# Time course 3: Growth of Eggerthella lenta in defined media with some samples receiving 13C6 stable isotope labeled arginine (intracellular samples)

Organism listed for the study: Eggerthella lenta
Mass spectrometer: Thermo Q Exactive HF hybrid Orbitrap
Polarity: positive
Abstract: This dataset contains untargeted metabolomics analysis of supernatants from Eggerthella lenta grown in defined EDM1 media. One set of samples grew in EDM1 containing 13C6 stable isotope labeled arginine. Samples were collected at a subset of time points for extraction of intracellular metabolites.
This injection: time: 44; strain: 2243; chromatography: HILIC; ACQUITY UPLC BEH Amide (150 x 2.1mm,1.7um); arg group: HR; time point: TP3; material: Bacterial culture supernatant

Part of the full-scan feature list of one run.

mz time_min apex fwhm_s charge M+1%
305.8996 1.07 3.2e6 8 1 8
285.8938 1.07 3.1e6 8 - -
556.4426 1.07 3.0e6 2 1 26
140.9619 1.07 2.7e6 8 1 16
433.8195 1.07 2.3e6 8 - -
119.0857 1.07 2.2e6 2 - -
214.0994 1.07 2.1e6 10 - -
163.1331 1.07 1.9e6 10 - -
453.1680 1.07 1.7e6 2 - -
150.0915 1.07 1.7e6 2 - -
140.9959 1.07 1.6e6 45 - -
359.8190 1.07 1.5e6 6 - -
628.5001 1.07 1.4e6 2 - -
95.9735 1.07 1.4e6 8 - -
500.3800 1.07 1.2e6 2 - -
286.8919 1.07 1.2e6 8 - -
326.9204 1.07 1.1e6 14 - -
364.7979 1.07 1.0e6 6 - -
330.9159 1.07 9.5e5 15 - -
115.0656 1.07 9.4e5 2 - -
355.0413 1.07 9.3e5 8 1 16
100.9321 1.07 8.7e5 13 - -
228.1961 1.08 2.2e7 2 1 14
279.0937 1.08 2.0e7 2 1 20
404.2072 1.08 5.9e6 2 1 23
273.2539 1.08 4.9e6 3 1 18
614.4845 1.08 4.1e6 2 1 33
387.1806 1.08 3.0e6 2 - -
600.4690 1.08 2.5e6 2 - -
442.3380 1.08 1.7e6 2 - -
171.1493 1.08 1.0e6 315 - -
70.0653 1.08 9.8e5 12 - -
672.5266 1.08 8.2e5 2 - -
214.1802 1.09 2.8e6 3 - -
658.5108 1.09 1.9e6 2 - -
384.2960 1.10 1.4e6 3 - -
702.5367 1.10 1.3e6 2 - -
644.4950 1.10 1.1e6 2 - -
219.1875 1.10 2.5e7 3 1 13
309.2275 1.10 3.9e6 2 - -
326.2540 1.10 2.1e6 1 - -
200.1646 1.10 1.5e6 3 - -
678.4739 1.10 9.2e5 3 2 78
746.5632 1.10 9.1e5 2 - -
152.1072 1.10 8.6e5 3 - -
688.5219 1.10 8.4e5 2 - -
714.5008 1.10 8.1e5 2 2 56
141.9588 1.11 8.7e7 4 - -
256.3002 1.11 7.5e7 1 1 18
298.3472 1.11 2.7e7 1 1 22
251.1856 1.11 1.8e7 2 1 14
194.1179 1.11 1.6e7 2 1 11
304.3002 1.11 1.5e7 1 1 23
270.3159 1.11 1.5e7 1 1 19
158.0272 1.11 1.5e7 8 - -
332.3316 1.11 1.3e7 1 1 23
326.3785 1.11 9.1e6 1 1 23
341.2803 1.11 7.9e6 2 1 19
172.1334 1.11 7.0e6 2 1 9
216.1960 1.11 4.2e6 1 - -
360.3627 1.11 2.3e6 1 - -
284.3316 1.11 2.3e6 1 - -
744.5116 1.11 2.0e6 2 2 104
766.5247 1.11 1.9e6 2 - -
722.4989 1.11 1.7e6 2 2 80
296.2435 1.11 1.7e6 2 - -
448.3383 1.11 1.6e6 2 - -
102.0915 1.11 1.6e6 2 - -
788.5382 1.11 1.6e6 2 2 97
810.5518 1.11 1.5e6 1 2 92
181.9885 1.11 1.5e6 31 - -
109.1013 1.11 1.5e6 2 - -
186.1491 1.11 1.4e6 2 - -
700.4855 1.11 1.3e6 2 2 93
758.5275 1.11 1.2e6 2 2 95
825.0685 1.11 1.2e6 1 - -
780.5405 1.11 1.2e6 2 2 92
802.5535 1.11 1.1e6 2 2 108
214.1055 1.11 1.1e6 10 - -
217.1913 1.11 1.1e6 1 - -
386.3267 1.11 1.0e6 1 - -
736.5140 1.11 9.9e5 3 2 75
155.1068 1.11 9.9e5 2 - -
381.3114 1.11 8.8e5 2 - -
833.0664 1.11 8.8e5 2 - -
854.5773 1.11 8.4e5 1 2 102
135.1018 1.11 8.4e5 1 - -
237.2326 1.11 8.2e5 3 - -
372.3478 1.11 8.2e5 2 - -
182.9853 1.12 7.4e7 31 1 4
216.0856 1.12 1.4e7 11 - -
244.1911 1.12 1.0e7 2 1 12
118.0652 1.12 9.5e6 7 1 9
98.5121 1.12 9.4e6 2 - -
113.9639 1.12 8.7e6 31 1 2
235.1907 1.12 8.1e6 2 1 14
138.9955 1.12 7.4e6 20 1 4
226.1804 1.12 6.3e6 2 1 11
193.1437 1.12 4.1e6 2 - -
180.9900 1.12 4.0e6 32 1 5
110.0202 1.12 3.6e6 2 - -
116.0707 1.12 2.7e6 4 - -
178.1076 1.12 2.7e6 2 - -
214.0776 1.12 2.3e6 10 - -
403.1353 1.12 2.0e6 2 - -
388.3426 1.12 1.9e6 2 - -
89.5069 1.12 1.8e6 2 - -
88.0757 1.12 1.6e6 1 - -
230.2479 1.12 1.2e6 2 - -
238.2016 1.12 1.1e6 2 - -
209.1384 1.12 1.0e6 2 - -
289.2488 1.12 9.5e5 2 - -
128.9509 1.12 8.9e5 10 - -
210.1706 1.12 8.4e5 2 - -
330.3008 1.12 8.4e5 2 - -
302.2693 1.13 1.5e6 3 - -
231.1165 1.14 2.1e7 10 1 11
212.0745 1.14 1.6e6 7 1 10
396.9031 1.14 8.3e5 5 - -
214.0897 1.15 3.3e8 11 1 11
88.0758 1.15 1.8e7 2 1 5
132.1021 1.15 4.4e6 26 - -
217.0888 1.15 1.6e6 11 - -
166.0865 1.15 1.3e6 7 - -
118.0652 1.18 6.2e6 3 - -
250.9730 1.18 1.0e6 3 - -
100.0758 1.19 3.4e6 38 1 5
141.9587 1.20 6.5e7 4 - -
146.9805 1.20 1.6e7 24 - -
328.9158 1.20 8.2e6 17 1 11
103.9557 1.20 4.1e6 3 - -
139.9881 1.20 2.8e6 45 - -
108.0809 1.20 1.1e6 3 - -
199.9755 1.20 1.0e6 8 - -
172.9566 1.20 8.5e5 26 - -
318.7924 1.21 1.2e6 6 - -
118.0652 1.23 5.1e6 5 - -
273.0324 1.23 3.7e6 2 1 12
103.9557 1.23 3.2e6 4 - -
377.9361 1.23 2.1e6 2 1 19
232.0057 1.23 1.1e6 2 - -
141.9834 1.23 9.2e5 45 - -
418.9626 1.23 9.0e5 2 - -
98.5121 1.24 4.2e6 6 - -
154.1228 1.24 4.0e6 3 1 10
110.0202 1.24 1.9e6 6 - -
255.0429 1.25 1.1e6 3 1 11
259.0167 1.26 1.9e6 2 - -
215.9779 1.26 1.7e6 2 - -
226.0166 1.26 1.7e6 2 - -
361.9082 1.26 1.4e6 2 - -
217.9902 1.26 1.1e6 2 - -
312.0433 1.27 1.2e6 2 - -
118.0652 1.31 5.4e6 2 - -
158.0272 1.33 8.0e6 7 - -
103.9557 1.33 2.8e6 7 - -
250.9729 1.33 2.8e6 4 1 8
396.9031 1.33 1.3e6 5 1 13
244.1910 1.35 1.1e7 2 1 15
226.1804 1.35 6.9e6 2 1 12
118.0652 1.35 5.7e6 3 - -
98.5121 1.35 2.1e6 8 - -
114.0914 1.36 1.3e8 9 1 0
97.9689 1.36 1.2e7 15 - -
115.0948 1.36 8.6e6 9 1 2
158.0272 1.36 7.7e6 3 - -
227.1756 1.36 1.6e6 4 1 13
182.1178 1.37 6.6e6 5 1 10
223.1443 1.37 4.4e6 5 1 13
230.1754 1.37 8.8e5 3 - -
212.1649 1.38 8.7e5 4 1 10
110.0201 1.40 9.6e5 26 - -
158.0272 1.42 7.9e6 3 - -
103.9557 1.42 2.6e6 3 - -
96.0445 1.42 9.5e5 5 - -
72.0809 1.42 1.5e6 9 - -
198.1492 1.42 8.8e5 2 - -
103.9556 1.46 2.4e6 2 - -
118.0652 1.48 5.2e6 7 - -
187.1442 1.48 1.3e6 11 1 10
158.0272 1.50 7.4e6 9 - -
118.0653 1.50 5.1e6 2 - -
103.9557 1.50 2.4e6 5 - -
98.5121 1.50 1.9e6 4 - -
132.1021 1.51 4.1e6 11 - -
223.9885 1.51 1.1e6 84 - -
113.9638 1.58 4.8e6 25 - -
103.9557 1.58 2.1e6 3 - -
98.5121 1.58 1.8e6 9 - -
72.0809 1.58 1.2e6 2 - -
79.0213 1.58 1.1e6 2 - -
198.1492 1.58 9.1e5 9 1 16
170.1178 1.61 4.8e6 3 1 9
188.1284 1.61 2.1e6 3 1 9
97.9689 1.62 1.0e7 6 - -
118.0653 1.62 4.7e6 13 - -
103.9557 1.62 2.1e6 6 - -
298.3471 1.62 8.9e5 3 1 23
195.1230 1.65 5.4e6 7 1 8
100.0759 1.68 1.9e6 5 - -
132.1021 1.69 3.8e6 3 - -
239.1492 1.69 1.7e6 8 1 10
98.5121 1.69 1.6e6 9 - -
256.1758 1.69 9.0e5 8 1 13
304.3001 1.70 8.7e5 2 1 24
123.0554 1.72 1.5e6 5 1 7
158.0272 1.73 6.4e6 5 - -
132.1021 1.73 3.9e6 8 - -
103.9557 1.73 1.9e6 8 - -
118.0652 1.75 4.2e6 3 - -
256.3002 1.76 8.8e6 3 1 18
121.0398 1.76 5.7e6 3 1 5
300.2020 1.76 1.2e6 5 1 14
139.0504 1.77 8.8e6 3 1 6
141.9587 1.81 4.0e7 22 - -
158.0272 1.81 7.1e6 3 - -
72.9372 1.81 9.8e5 11 - -
74.0787 1.85 9.2e5 7 - -
98.5121 1.86 1.4e6 3 - -
72.0809 1.86 1.2e6 8 - -
132.1021 1.89 3.9e6 31 - -
123.0998 1.91 8.9e6 4 1 4
97.9689 1.92 8.6e6 12 - -
118.0652 1.92 4.4e6 11 - -
103.9556 1.92 1.7e6 9 - -
98.5121 1.92 1.4e6 5 - -
72.9372 1.92 8.8e5 77 - -
72.0809 1.93 1.2e6 7 - -
246.1525 1.94 3.4e6 10 1 13
103.9557 1.99 1.6e6 2 - -
118.0652 2.00 4.3e6 19 - -
113.9638 2.00 3.7e6 5 - -
158.0272 2.01 6.5e6 15 - -
98.5121 2.02 1.4e6 7 - -
199.9755 2.09 4.0e6 7 1 3
103.9556 2.09 1.4e6 2 1 3
158.9489 2.09 1.1e6 7 - -
299.9128 2.09 9.4e5 7 1 8
103.9556 2.12 1.4e6 7 - -
98.5121 2.13 1.2e6 5 - -
72.0809 2.13 1.1e6 13 - -
100.0758 2.17 1.9e6 6 - -
98.5121 2.18 1.1e6 2 - -
141.9587 2.21 3.0e7 7 - -
97.9688 2.21 6.4e6 5 - -
158.0271 2.23 5.9e6 6 - -
98.5121 2.28 1.2e6 10 - -
72.0809 2.28 1.0e6 13 - -
97.9689 2.29 6.7e6 20 - -
118.0652 2.29 4.1e6 26 - -
113.9638 2.29 3.5e6 14 - -
143.9593 2.29 1.2e6 98 - -
158.0272 2.30 6.1e6 11 - -
98.5121 2.39 1.0e6 3 - -
304.2849 2.46 2.2e6 6 1 21
130.1592 2.47 2.4e6 5 1 8
158.0272 2.48 6.0e6 3 - -
132.1021 2.49 3.7e6 13 - -
98.5121 2.49 1.1e6 4 - -
113.9638 2.49 3.3e6 18 - -
158.0272 2.51 5.9e6 5 - -
214.1018 2.51 1.1e6 91 - -
103.9557 2.53 1.1e6 3 - -
158.0272 2.60 6.1e6 9 - -
132.1021 2.60 3.1e6 5 - -
103.9557 2.60 1.1e6 11 1 2
61.0399 2.66 1.1e6 6 - -
61.0399 2.69 2.1e6 3 1 2
141.9588 2.72 2.7e7 23 - -
132.1021 2.72 3.7e6 13 - -
72.0809 2.72 1.1e6 10 - -
244.2637 2.73 1.5e6 6 1 17
98.5121 2.73 1.1e6 21 - -
72.0809 2.77 9.2e5 6 - -
72.0809 2.84 8.0e5 2 - -
113.9638 2.92 3.0e6 9 - -
329.3166 2.92 1.7e6 5 1 23
98.5121 2.94 1.0e6 12 - -
158.0272 2.97 6.0e6 7 - -
97.9689 2.97 5.6e6 22 - -
113.9638 3.00 2.9e6 5 - -
132.1021 3.09 4.1e6 19 - -
72.0809 3.09 1.1e6 17 - -
141.9588 3.10 2.6e7 13 - -
158.0272 3.10 5.5e6 9 - -
118.0653 3.10 4.1e6 23 - -
113.9639 3.10 2.8e6 7 - -
199.1887 3.10 1.7e6 347 1 7
98.5121 3.12 9.7e5 8 - -
301.2853 3.17 3.9e6 6 1 18
138.0915 3.19 2.4e7 10 - -
103.9557 3.20 9.4e5 61 - -
138.0915 3.21 2.7e7 4 1 8
141.9588 3.21 2.5e7 32 - -
158.0272 3.21 6.3e6 8 - -
132.1021 3.21 3.9e6 4 - -
146.9805 3.21 3.8e6 39 - -
113.9638 3.21 2.8e6 3 - -
72.0809 3.21 1.1e6 24 - -
144.9823 3.22 8.5e6 46 - -
98.5122 3.22 9.0e5 5 - -
98.5121 3.25 8.6e5 2 - -
113.9638 3.30 2.7e6 4 - -
98.5121 3.30 8.2e5 3 - -
138.0915 3.31 6.3e6 5 - -
98.5121 3.32 8.8e5 6 - -
102.1278 3.35 1.0e6 2 - -
132.1021 3.36 3.3e6 9 - -
102.1278 3.39 1.2e6 3 1 8
139.0504 3.45 1.2e6 7 1 7
98.5121 3.45 8.3e5 6 - -
132.1021 3.47 3.6e6 8 - -
87.0918 3.47 8.1e5 61 - -
198.1854 3.48 1.3e7 349 - -
97.9689 3.48 5.0e6 12 - -
118.0653 3.48 4.0e6 8 - -
113.9638 3.48 2.7e6 13 - -
72.0809 3.54 9.4e5 6 - -
97.9689 3.55 4.5e6 13 - -
132.1021 3.59 3.1e6 3 - -
98.5121 3.62 8.6e5 9 - -
132.1021 3.67 3.2e6 5 - -
132.1021 3.71 3.1e6 3 - -
118.1227 3.81 7.9e6 9 1 6
141.9588 3.84 2.2e7 7 - -
158.0272 3.84 6.2e6 49 - -
97.9689 3.84 4.7e6 15 - -
118.0653 3.84 3.9e6 25 - -
132.1021 3.84 3.4e6 5 - -
100.0758 3.84 2.7e6 112 - -
113.9638 3.84 2.6e6 17 - -
72.0809 3.84 9.6e5 25 - -
87.0918 3.84 8.4e5 11 - -
113.9638 3.91 2.2e6 2 - -
118.0653 3.96 4.0e6 8 - -
132.1021 3.97 3.8e6 9 - -
113.9638 3.97 2.4e6 7 - -
72.0809 3.99 9.5e5 5 - -
116.0707 4.05 9.4e5 19 - -
72.0809 4.06 9.0e5 2 - -
97.9689 4.09 4.5e6 7 - -
113.9638 4.09 2.4e6 5 - -
141.9588 4.17 2.3e7 8 - -
72.0809 4.17 9.1e5 12 - -
158.0272 4.18 6.2e6 14 - -
97.9689 4.18 4.7e6 6 - -
158.1178 4.18 2.4e6 265 1 10
90.0736 4.19 8.1e5 5 - -
216.9059 4.24 1.3e6 8 1 6
214.1018 4.24 1.0e6 24 1 11
87.0918 4.25 1.1e6 21 - -
116.0707 4.25 8.6e5 27 - -
118.0652 4.26 4.2e6 18 - -
331.2053 4.28 3.2e6 21 1 16
69.0449 4.29 8.7e5 6 - -
158.0272 4.39 6.1e6 7 - -
97.9689 4.49 6.7e6 21 - -
118.0652 4.49 4.3e6 19 - -
141.9588 4.49 3.1e7 57 - -
158.0272 4.49 5.8e6 5 - -
144.9823 4.49 5.4e6 56 - -
132.1021 4.49 3.4e6 29 - -
72.9372 4.49 8.1e5 60 - -
158.0271 4.52 5.9e6 3 - -
98.5121 4.65 9.6e5 6 - -
158.0272 4.65 6.8e6 8 - -
72.0809 4.65 9.6e5 27 - -
113.9638 4.66 3.7e6 51 - -
98.5121 4.66 9.9e5 3 - -
97.9689 4.72 6.6e6 20 - -
118.1227 4.73 6.0e6 5 1 7
132.1021 4.73 3.4e6 17 - -
87.0918 4.74 1.5e6 22 - -
72.0809 4.75 9.0e5 8 - -
181.9885 4.75 9.0e5 58 - -
158.0272 4.76 6.3e6 6 - -
118.0652 4.80 4.2e6 4 1 1
158.0272 4.81 6.6e6 6 - -
98.5122 4.84 1.2e6 3 - -
132.1021 4.85 3.7e6 3 - -
72.0809 4.93 9.3e5 8 - -
100.1122 4.95 4.1e7 5 1 0
158.0272 4.95 6.4e6 10 - -
83.0856 4.95 1.4e6 4 1 5
97.9689 4.96 6.1e6 11 - -
118.0653 4.96 4.3e6 17 - -
101.1155 4.98 2.7e6 4 1 3
98.5122 5.00 1.8e6 4 - -
89.0421 5.04 6.5e6 4 1 4
106.0686 5.04 5.3e6 4 1 3
60.0446 5.05 8.0e5 49 - -
72.0809 5.06 8.9e5 5 - -
104.1071 5.07 1.1e6 2 - -
110.0202 5.09 9.2e5 42 - -
97.9689 5.09 4.4e6 18 - -
132.1021 5.09 3.7e6 22 - -
104.1071 5.09 3.3e6 2 1 6
98.5122 5.09 1.9e6 12 - -
124.0871 5.12 9.9e5 42 - -
72.0810 5.12 8.7e5 3 - -
